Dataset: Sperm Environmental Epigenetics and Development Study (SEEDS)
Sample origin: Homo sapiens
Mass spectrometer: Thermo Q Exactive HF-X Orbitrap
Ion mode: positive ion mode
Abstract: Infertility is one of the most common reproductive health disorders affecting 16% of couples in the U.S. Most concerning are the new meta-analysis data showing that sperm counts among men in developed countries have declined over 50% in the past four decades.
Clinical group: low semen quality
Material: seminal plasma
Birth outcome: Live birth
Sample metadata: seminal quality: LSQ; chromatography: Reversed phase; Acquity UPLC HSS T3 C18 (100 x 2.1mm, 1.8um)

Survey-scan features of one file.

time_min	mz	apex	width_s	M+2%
3.26	437.965	1.5e7	6	-
3.26	134.997	1.1e7	53	-
3.26	149.012	8.0e6	27	-
3.26	140.068	3.2e6	8	-
3.26	161.012	2.1e6	23	-
3.26	83.022	1.4e6	20	-
3.29	406.958	1.4e7	4	-
3.29	102.970	9.0e6	6	-
3.29	542.276	6.6e6	7	-
3.29	407.209	6.2e6	6	-
3.29	181.987	2.8e6	138	-
3.29	310.176	2.3e6	13	-
3.31	353.177	1.2e7	4	-
3.31	353.428	8.7e6	4	-
3.31	470.902	6.1e6	4	-
3.31	527.239	4.8e6	7	-
3.34	262.165	1.9e7	5	-
3.34	496.232	2.0e6	6	-
3.36	331.165	2.3e7	7	-
3.36	122.088	1.7e7	4	-
3.36	119.073	1.5e7	4	-
3.36	135.080	1.4e7	4	-
3.36	120.072	1.3e7	3	-
3.36	120.078	1.2e7	6	-
3.36	132.053	1.0e7	4	-
3.36	118.065	1.0e7	4	-
3.36	120.085	9.9e6	4	-
3.36	120.076	9.9e6	3	-
3.36	105.070	8.8e6	4	-
3.36	121.087	7.8e6	8	-
3.36	150.063	6.9e6	4	-
3.36	120.087	5.8e6	4	-
3.36	120.091	5.6e6	4	-
3.36	148.076	4.8e6	4	-
3.36	120.069	4.2e6	3	-
3.36	250.039	3.7e6	4	-
3.36	78.047	2.3e6	3	-
3.36	122.081	2.3e6	3	-
3.36	117.057	1.7e6	4	-
3.37	120.083	2.5e7	4	-
